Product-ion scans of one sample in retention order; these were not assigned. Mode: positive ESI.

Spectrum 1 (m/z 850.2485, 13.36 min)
mass/charge	Relative
355.070	100
371.100	79
299.061	72
359.030	56
285.008	56
445.119	37
223.064	36
356.071	33
225.043	27
360.031	25
372.097	23
266.995	23
446.119	21
286.018	19
429.090	19
297.075	18
149.042	17
361.030	17
373.097	17
287.006	16
281.050	16
283.030	16

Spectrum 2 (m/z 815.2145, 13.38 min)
mass/charge	Relative
355.070	100
299.060	84
239.094	49
225.041	32
356.070	28
167.056	24
429.087	24
285.007	22
359.028	17
300.062	15
415.031	15
221.084	15
281.051	15
149.045	14
357.067	13
503.112	11
504.114	11
240.096	10
283.031	9
360.023	8
267.000	8
344.982	7

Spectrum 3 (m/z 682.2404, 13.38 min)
mass/charge	Relative
225.043	100
277.108	26
299.062	15
226.044	15
355.065	14
300.056	12
281.052	11
209.009	10
371.103	9
359.026	9
373.096	9
190.999	8
279.109	8
356.077	7
211.003	6
195.154	6
295.112	6
207.030	6
283.032	6
210.014	6
679.047	5
445.105	5

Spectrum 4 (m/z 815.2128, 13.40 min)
mass/charge	Relative
299.061	100
355.070	96
225.044	53
239.094	39
357.069	33
149.045	31
356.068	27
359.028	25
285.007	25
300.061	23
167.056	21
429.085	15
240.095	14
221.080	14
344.973	14
281.051	12
415.041	12
416.048	11
345.975	10
358.070	9
303.014	9
503.102	9

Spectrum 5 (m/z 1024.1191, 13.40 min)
mass/charge	Relative
855.206	100
856.203	68
857.205	47
858.201	35
859.212	16
858.147	13
860.205	9
355.068	8
856.297	7
534.982	5
191.091	4
227.028	4
852.701	4
228.017	3
782.424	3
859.165	3
723.369	3
861.199	3
710.043	3
304.914	3
372.369	3
859.070	3

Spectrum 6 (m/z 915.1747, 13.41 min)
mass/charge	Relative
915.172	100
581.099	20
355.068	19
167.055	16
299.059	14
285.012	11
286.015	11
418.996	11
855.211	11
655.121	10
373.104	9
149.045	9
579.106	9
564.072	8
857.215	8
475.996	8
639.092	8
300.065	8
580.116	8
268.974	7
225.043	7
254.973	7

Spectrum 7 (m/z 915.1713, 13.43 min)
mass/charge	Relative
915.171	100
167.057	17
300.064	10
372.100	9
355.067	9
223.065	9
581.121	9
373.102	8
224.059	8
656.130	8
454.934	7
360.030	6
564.080	6
299.059	6
247.934	6
420.001	6
639.093	6
225.038	6
357.070	6
582.108	6
654.123	6
415.039	5

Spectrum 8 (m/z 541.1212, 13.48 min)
mass/charge	Relative
541.120	100
505.102	9
299.058	6
301.061	5
538.159	5
521.140	5
539.161	4
507.097	3
506.107	3
417.025	3
300.064	2
302.061	2
147.065	2
523.119	2
224.069	2
522.136	2
239.096	1
303.068	1
361.027	1
365.817	1
281.052	1
227.040	1

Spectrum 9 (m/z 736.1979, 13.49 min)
mass/charge	Relative
168.053	100
357.065	98
733.278	95
447.085	93
227.045	90
173.154	85
373.092	78
447.132	71
210.019	68
125.094	66
733.163	66
259.960	63
299.025	61
449.090	61
733.341	61
733.515	61
732.363	59
225.068	56
134.946	54
165.075	54
207.024	54
227.022	54

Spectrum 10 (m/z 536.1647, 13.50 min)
mass/charge	Relative
299.061	100
503.108	43
300.064	31
344.975	26
149.045	22
283.030	21
266.998	20
504.109	17
281.049	17
167.052	16
519.139	16
301.062	16
225.039	14
359.030	14
415.035	14
520.133	13
536.167	12
147.063	10
522.127	9
361.025	9
346.976	8
239.094	8

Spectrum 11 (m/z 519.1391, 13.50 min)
mass/charge	Relative
299.061	100
300.061	34
167.053	32
415.035	29
281.048	17
301.056	13
149.044	13
344.977	11
359.030	11
504.107	11
225.043	10
417.029	9
503.107	8
416.033	7
283.031	7
239.093	7
267.005	7
326.958	7
223.070	7
360.024	7
505.103	7
147.062	5

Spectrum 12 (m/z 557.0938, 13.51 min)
mass/charge	Relative
557.094	100
217.088	8
316.936	6
388.217	6
464.856	6
555.285	6
285.049	6
294.156	6
263.239	5
201.086	5
135.017	5
203.090	5
540.528	4
555.488	4
533.000	4
555.347	4
194.016	4
325.123	4
226.107	3
80.946	3

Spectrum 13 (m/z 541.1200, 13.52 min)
mass/charge	Relative
541.120	100
301.059	3
505.104	3
299.061	2
300.066	2
417.035	2
506.104	1
521.139	1
346.972	1
538.160	1
283.044	1
539.162	1
302.058	1
344.978	1
168.057	1
167.055	1
225.039	1
522.130	1

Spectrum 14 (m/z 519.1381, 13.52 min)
mass/charge	Relative
299.061	100
300.064	27
167.055	26
149.044	22
281.049	21
415.038	20
344.976	17
301.059	15
416.036	12
503.108	12
266.998	11
225.045	10
417.030	10
359.029	9
504.107	9
147.067	9
345.977	9
326.964	8
239.099	7
360.037	7
223.065	7
282.051	7

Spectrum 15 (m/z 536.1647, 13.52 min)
mass/charge	Relative
299.061	100
503.107	25
167.053	20
504.105	20
149.043	18
300.062	18
301.058	18
415.033	16
344.977	15
519.133	14
281.049	14
225.043	13
359.026	11
505.103	11
266.999	11
239.094	11
283.033	11
345.976	9
520.143	9
147.065	8
536.165	7
223.065	7

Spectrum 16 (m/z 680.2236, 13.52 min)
mass/charge	Relative
299.063	100
680.224	94
225.042	83
355.068	79
418.991	55
223.058	39
663.191	33
285.009	32
265.015	31
281.051	28
677.446	28
149.040	27
665.193	25
189.076	24
286.010	22
420.987	20
287.003	19
167.058	19
300.072	19
677.213	19
326.959	18
647.159	16

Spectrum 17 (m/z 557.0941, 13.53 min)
mass/charge	Relative
557.092	100
148.092	10
266.967	9
215.994	9
450.987	8
308.052	7
554.420	7
355.916	7
171.995	6
99.057	6
225.062	6
261.074	6
299.199	6
395.875	5
104.992	5
386.760	5
492.004	5
169.194	4
553.623	4
307.096	4

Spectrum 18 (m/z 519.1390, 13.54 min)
mass/charge	Relative
299.062	100
167.054	38
415.037	26
149.043	24
344.975	20
300.065	20
281.054	18
503.109	18
301.059	17
223.061	14
239.093	12
225.040	11
504.103	11
147.064	9
360.030	8
416.038	7
345.976	7
266.999	6
417.028	6
326.966	5
207.032	5
283.036	5

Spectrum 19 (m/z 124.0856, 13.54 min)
mass/charge	Relative
124.086	100
83.058	3
107.061	2

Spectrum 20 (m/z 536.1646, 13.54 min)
mass/charge	Relative
299.062	100
503.105	32
504.108	27
415.041	22
149.044	19
300.062	19
167.055	18
519.137	17
301.061	16
536.160	16
283.033	14
281.050	13
225.041	12
416.041	11
505.092	10
520.144	9
147.064	9
344.976	9
359.026	8
521.128	7
360.028	5
266.994	5

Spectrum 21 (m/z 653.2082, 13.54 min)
mass/charge	Relative
653.210	100
299.059	10
650.266	6
223.068	5
285.010	5
633.224	5
372.094	5
266.161	4
239.092	4
505.097	4
149.045	4
651.264	4
227.039	4
229.085	3
651.216	3
111.114	3
169.046	3
343.010	3
607.392	3
300.061	2
506.096	2
209.024	2

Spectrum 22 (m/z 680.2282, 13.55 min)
mass/charge	Relative
225.044	100
371.101	52
285.008	29
291.127	29
357.067	29
209.012	24
356.059	23
227.027	18
226.054	18
281.048	17
207.034	16
315.061	16
565.109	15
228.037	14
479.204	14
374.100	14
647.174	14
164.992	13
344.001	12
291.059	12
680.225	12
149.046	11

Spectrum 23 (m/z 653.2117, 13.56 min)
mass/charge	Relative
653.206	100
651.199	26
237.987	12
342.883	7
531.444	7
550.614	7
483.782	7
371.093	6
268.993	6
481.000	6
493.024	6
382.052	6
419.884	6
511.077	6
398.803	5
608.398	4
633.218	4

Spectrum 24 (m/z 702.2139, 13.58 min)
mass/charge	Relative
225.042	100
702.213	97
227.039	47
226.044	42
699.255	27
207.034	21
228.039	21
292.128	20
285.009	17
373.092	16
291.124	15
301.065	15
374.097	14
299.058	14
698.253	14
209.017	13
293.124	13
300.062	12
294.125	11
357.073	11
448.111	11
356.071	10

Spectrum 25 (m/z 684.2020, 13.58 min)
mass/charge	Relative
225.043	100
429.090	85
355.070	54
684.198	45
226.044	38
359.031	34
285.010	33
227.042	29
431.093	28
361.023	27
240.095	26
430.086	26
341.019	25
207.034	24
357.072	21
239.096	20
223.063	19
228.042	18
150.047	18
281.051	17
293.124	16
299.063	16

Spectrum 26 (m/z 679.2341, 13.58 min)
mass/charge	Relative
225.041	100
359.028	49
371.098	24
223.066	22
372.097	20
299.062	18
429.091	16
226.043	12
292.131	12
285.015	11
291.126	11
445.127	11
207.034	11
677.403	10
209.006	9
300.057	9
227.039	8
355.070	8
354.666	8
446.120	8
180.981	7
265.029	7

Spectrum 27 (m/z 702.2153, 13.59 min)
mass/charge	Relative
702.215	100
225.044	88
293.121	62
227.042	49
291.122	42
292.118	30
699.271	25
224.995	25
299.060	25
169.029	23
700.277	23
226.038	22
207.032	21
217.096	19
700.200	19
228.030	17
223.070	16
359.038	15
698.269	15
152.029	14
301.066	14
358.066	14

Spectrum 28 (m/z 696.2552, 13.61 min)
mass/charge	Relative
225.041	100
355.067	72
299.062	46
445.121	37
696.256	35
266.997	32
227.021	30
291.124	26
223.062	26
356.064	23
239.090	22
226.040	21
207.024	20
359.030	20
300.057	19
372.100	17
281.050	16
293.126	16
309.134	15
693.127	15
371.098	15
577.130	15

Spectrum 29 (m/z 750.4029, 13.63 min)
mass/charge	Relative
709.384	100
711.375	47
710.386	27
712.383	16
696.377	14
693.345	10
709.439	10
694.360	9
695.357	9
219.096	8
487.185	8
653.319	8
387.201	7
269.102	6
237.019	6
505.193	6
714.374	6
747.295	5
301.024	5
81.032	5
173.130	5
293.026	5

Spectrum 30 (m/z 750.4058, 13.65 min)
mass/charge	Relative
709.383	100
711.386	65
710.382	47
693.346	28
712.386	21
694.364	14
695.342	14
331.148	10
505.201	10
473.159	10
653.322	8
191.143	6
315.057	6
179.080	6
387.220	6
471.147	5
692.745	5
631.432	5
232.218	5
490.165	5
571.255	5
587.593	5

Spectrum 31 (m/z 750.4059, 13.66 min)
mass/charge	Relative
709.380	100
711.383	55
710.383	42
712.382	29
695.356	11
693.346	10
713.378	6
487.182	5
219.092	5
431.119	4
653.315	3
332.151	3
637.277	3
269.096	3
387.202	3
694.411	3
175.110	3
627.644	3
299.034	3
331.141	2
449.152	2
655.309	2

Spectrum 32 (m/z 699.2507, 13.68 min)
mass/charge	Relative
699.251	100
225.044	34
299.064	25
356.066	20
239.102	19
371.105	19
355.065	18
309.138	17
301.070	16
226.050	15
696.240	13
266.996	11
575.535	11
606.223	11
417.047	10
643.194	10
303.235	10
167.056	10
446.114	10
286.002	9
569.128	9
207.033	9

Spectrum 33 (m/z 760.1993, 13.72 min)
mass/charge	Relative
371.099	100
299.060	91
760.198	61
223.063	40
355.068	35
372.100	33
225.042	26
757.035	24
285.004	24
281.048	19
359.029	17
756.531	15
445.113	14
373.101	14
429.091	13
297.082	13
266.999	13
283.030	12
300.058	12
356.068	10
357.068	10
287.003	9

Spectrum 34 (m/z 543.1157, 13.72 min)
mass/charge	Relative
541.121	100
543.113	46
267.025	9
217.097	7
362.027	7
223.093	7
478.109	6
206.849	5
540.329	5
215.985	5
262.957	5
393.307	4
301.070	4
541.037	3

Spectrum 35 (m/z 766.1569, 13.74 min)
mass/charge	Relative
766.147	100
225.043	68
299.062	67
763.197	66
301.059	64
373.098	56
371.104	54
361.026	37
355.071	35
223.063	35
762.195	32
226.044	30
372.102	30
285.007	30
300.061	30
282.054	29
281.049	29
287.011	29
356.073	29
764.197	28
359.030	25
224.064	24

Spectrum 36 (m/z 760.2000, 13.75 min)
mass/charge	Relative
371.099	100
299.062	67
223.062	58
760.198	58
355.068	52
225.045	36
285.007	34
266.997	29
297.084	26
372.100	24
429.084	20
373.090	18
281.050	17
300.059	16
356.069	14
286.010	13
445.117	13
298.082	12
359.029	11
360.034	11
283.031	10
207.032	9

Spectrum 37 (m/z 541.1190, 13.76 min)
mass/charge	Relative
541.122	100
315.147	13
227.028	10
505.111	9
521.994	9
539.101	8
240.883	8
147.065	8
239.092	8
210.074	7
285.021	7
283.278	7
437.137	6
507.101	6
268.983	6
345.953	6
523.111	6
149.037	6
208.030	6
216.997	6
273.913	6
416.039	6

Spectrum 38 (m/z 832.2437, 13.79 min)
mass/charge	Relative
832.239	100
355.069	89
299.062	53
356.075	37
429.092	36
239.093	33
357.067	32
167.055	25
344.976	24
285.012	21
359.034	18
149.043	17
225.044	17
266.994	16
577.118	16
503.111	15
281.052	13
286.007	13
358.068	12
300.070	11
283.024	10
489.065	10

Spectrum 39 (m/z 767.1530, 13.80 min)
mass/charge	Relative
765.159	100
767.156	65
227.039	12
301.063	10
300.061	9
223.063	9
373.100	8
374.098	8
764.216	7
357.066	7
225.037	6
763.200	6
297.080	5
226.040	5
356.074	5
447.115	5
225.062	5
372.102	5
224.062	5
226.068	4
358.067	4
285.009	4

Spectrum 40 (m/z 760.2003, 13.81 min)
mass/charge	Relative
371.099	100
299.061	58
355.070	53
225.042	51
223.064	48
760.198	36
372.102	29
285.009	25
373.098	22
300.062	18
356.069	17
429.088	16
297.081	16
359.029	15
445.121	15
301.059	13
281.052	12
224.066	11
226.040	10
357.065	9
267.000	9
283.033	8

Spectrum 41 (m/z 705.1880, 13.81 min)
mass/charge	Relative
705.190	100
645.363	86
646.372	56
372.102	29
299.059	20
357.068	19
355.069	18
373.099	16
225.044	16
371.101	16
647.373	15
285.009	15
223.062	13
300.066	13
447.126	13
286.004	13
356.072	13
374.098	10
301.060	10
266.997	10
431.065	8
227.041	7

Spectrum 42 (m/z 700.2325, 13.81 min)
mass/charge	Relative
371.102	100
645.369	99
299.060	66
355.069	55
225.042	55
285.013	39
223.064	38
445.120	24
646.371	23
359.027	21
372.103	20
281.050	19
297.080	18
357.064	14
446.119	12
430.085	12
301.061	12
266.998	12
356.077	11
429.089	11
209.010	11
373.095	9

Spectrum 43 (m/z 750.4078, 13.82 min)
mass/charge	Relative
709.383	100
711.378	33
710.379	26
712.394	14
355.067	12
693.370	8
471.141	8
225.044	6
639.296	6
677.320	6
372.100	6
255.120	5
331.140	5
305.226	5
368.219	5
387.216	5
654.328	5
173.127	5
693.339	5
695.366	5
240.055	5
116.060	5

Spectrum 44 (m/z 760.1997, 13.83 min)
mass/charge	Relative
371.100	100
299.061	53
223.062	50
225.042	49
760.199	44
355.068	40
285.009	27
372.102	26
297.080	19
373.098	19
429.088	16
445.118	16
356.071	14
281.051	14
300.062	14
266.998	12
283.029	11
359.031	10
301.056	10
357.067	9
286.010	9
446.118	8

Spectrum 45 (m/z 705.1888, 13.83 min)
mass/charge	Relative
705.189	100
299.063	31
357.069	24
225.043	24
373.101	22
356.070	20
285.010	20
372.101	19
645.364	17
300.060	17
355.068	17
301.059	16
646.371	14
371.099	14
287.007	11
286.013	11
267.998	10
223.062	10
446.119	10
359.038	9
227.045	8
283.043	8

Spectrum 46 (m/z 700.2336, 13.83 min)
mass/charge	Relative
371.101	100
299.061	92
355.068	84
225.042	71
285.008	53
445.119	50
359.026	38
297.083	36
266.999	32
223.065	29
372.100	29
356.069	27
645.369	26
281.050	22
300.063	22
373.095	18
429.089	17
283.030	16
301.060	16
446.117	15
227.021	15
207.033	13

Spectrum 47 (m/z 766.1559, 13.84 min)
mass/charge	Relative
766.156	100
301.061	26
373.096	24
357.069	22
299.060	19
371.100	19
705.184	19
372.102	18
225.040	15
356.077	13
355.068	13
707.191	13
223.064	12
285.009	12
763.206	11
297.082	11
227.041	11
226.043	10
374.098	10
224.063	9
706.181	9
359.026	9

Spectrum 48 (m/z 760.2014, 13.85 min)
mass/charge	Relative
371.101	100
299.061	83
355.071	79
285.008	77
225.044	73
359.028	57
223.061	46
266.998	43
356.071	30
373.098	28
372.103	28
445.125	27
429.092	27
207.036	20
297.082	20
226.048	19
357.065	19
760.191	18
300.059	18
281.049	17
705.188	16
227.035	15

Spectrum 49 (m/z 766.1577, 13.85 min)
mass/charge	Relative
766.156	100
227.038	17
705.184	15
299.063	14
223.063	14
371.100	13
708.191	13
301.060	13
225.044	12
285.014	12
373.109	11
287.008	11
300.057	11
283.031	11
361.017	11
355.069	9
266.999	9
372.100	9
360.033	8
357.064	8
431.085	8
356.075	7

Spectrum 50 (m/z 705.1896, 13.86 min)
mass/charge	Relative
705.187	100
373.100	19
355.065	12
371.093	12
223.063	11
357.067	10
299.064	10
447.119	10
372.100	9
285.010	7
225.040	7
356.067	7
297.083	6
300.061	6
360.026	6
301.059	6
446.119	5
286.008	5
298.081	4
362.032	4
267.003	4
445.127	4

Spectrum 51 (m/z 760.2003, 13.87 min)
mass/charge	Relative
299.059	100
225.042	99
371.099	89
355.070	87
223.062	72
372.101	50
285.007	34
356.070	33
300.061	29
297.082	23
207.032	22
357.067	22
281.049	20
359.035	19
267.000	19
227.022	18
268.978	17
373.100	16
283.034	15
760.197	15
226.044	14
224.064	11

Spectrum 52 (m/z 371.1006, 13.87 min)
mass/charge	Relative
355.068	100
285.011	83
356.067	29
299.056	17
268.971	16
250.965	14
300.060	14
225.039	12
355.693	12
101.903	10
303.021	10
267.993	9
150.040	8
243.018	8
251.968	8
91.052	8
209.981	8
286.020	8
357.057	7
115.058	7
369.371	7
91.065	7

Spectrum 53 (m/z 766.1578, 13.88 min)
mass/charge	Relative
766.157	100
225.042	19
373.099	13
357.066	13
224.065	12
299.064	11
285.005	11
223.065	11
355.067	10
371.102	7
372.104	7
227.039	7
300.062	7
374.098	6
283.043	5
287.008	5
226.045	5
297.086	4
301.058	4
356.075	4
268.000	4
298.076	4

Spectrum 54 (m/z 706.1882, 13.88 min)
mass/charge	Relative
706.196	100
372.106	24
300.081	20
357.059	18
447.092	16
374.104	15
258.024	13
285.004	12
225.058	11
550.707	11
284.053	11
161.978	10
206.875	10
373.086	10
400.985	10
560.945	10
704.032	10
208.021	10
115.962	9
268.994	9
343.994	9
360.033	9

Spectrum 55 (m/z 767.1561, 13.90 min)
mass/charge	Relative
765.155	100
767.154	57
225.043	6
373.099	5
357.069	4
300.061	3
299.069	3
224.065	3
227.041	3
371.100	2
374.101	2
356.073	2

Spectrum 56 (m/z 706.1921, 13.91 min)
mass/charge	Relative
706.192	100
225.044	87
447.117	82
301.066	81
373.090	60
446.127	53
371.097	51
648.439	46
223.048	42
285.074	42
299.071	41
361.028	38
372.101	38
596.134	35
190.897	32
358.099	32
151.147	31
300.059	31
226.037	29
271.122	29
503.132	29
221.071	27

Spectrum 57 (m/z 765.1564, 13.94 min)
mass/charge	Relative
765.153	100
371.096	20
299.064	14
372.107	13
355.070	11
356.077	9
225.043	9
357.063	8
301.056	8
373.101	8
223.062	8
762.198	7
300.062	7
298.089	6
430.086	6
285.006	6
297.082	5
282.048	5
286.005	4
224.072	4
429.088	4
283.041	4

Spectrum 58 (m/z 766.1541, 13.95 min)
mass/charge	Relative
766.155	100
299.063	13
763.207	12
764.208	12
371.098	10
301.057	8
762.197	8
224.063	8
356.071	8
297.083	8
763.165	8
373.100	7
223.069	7
225.044	7
372.104	6
762.161	5
358.061	5
209.013	5
227.038	5
357.062	5
429.092	5
373.078	5

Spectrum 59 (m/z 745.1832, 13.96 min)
mass/charge	Relative
745.179	100
225.043	16
725.198	14
742.234	13
207.035	13
373.105	12
285.006	11
299.056	11
226.043	10
227.037	9
356.075	8
741.198	8
167.052	8
301.054	8
384.273	7
743.233	6
226.013	6
355.053	6
429.089	5
575.120	5
726.195	5
300.057	5

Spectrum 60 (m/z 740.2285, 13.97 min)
mass/charge	Relative
225.041	100
299.060	46
223.066	40
740.225	37
723.201	33
281.048	21
300.064	19
356.071	17
725.202	17
724.213	17
285.012	15
371.100	14
359.031	14
355.072	13
372.100	12
283.028	11
266.996	11
149.046	11
167.058	10
191.001	10
707.176	9
261.085	9

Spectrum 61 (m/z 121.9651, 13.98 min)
mass/charge	Relative
121.965	100

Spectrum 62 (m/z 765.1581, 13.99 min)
mass/charge	Relative
765.156	100
299.063	40
225.043	23
301.066	18
226.044	12
283.046	10
356.067	10
298.088	10
372.105	10
300.065	9
429.088	9
762.182	9
286.014	7
430.082	7
149.043	7
223.074	6
371.094	6
227.039	6
285.012	6
357.072	5
344.998	5
432.105	5

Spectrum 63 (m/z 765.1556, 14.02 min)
mass/charge	Relative
765.154	100
299.062	13
371.099	12
372.100	8
225.044	8
285.010	8
356.069	6
297.081	6
355.070	6
763.488	5
373.100	5
224.063	5
227.023	5
300.061	4
223.060	4
268.998	4
359.046	4
431.081	4
266.993	4
301.059	4
761.477	3
281.048	3

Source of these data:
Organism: Citrus sinensis
MS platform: maXis 4G
Extract: ethanol
Strain: Valencia orange
Material: leaf
Study: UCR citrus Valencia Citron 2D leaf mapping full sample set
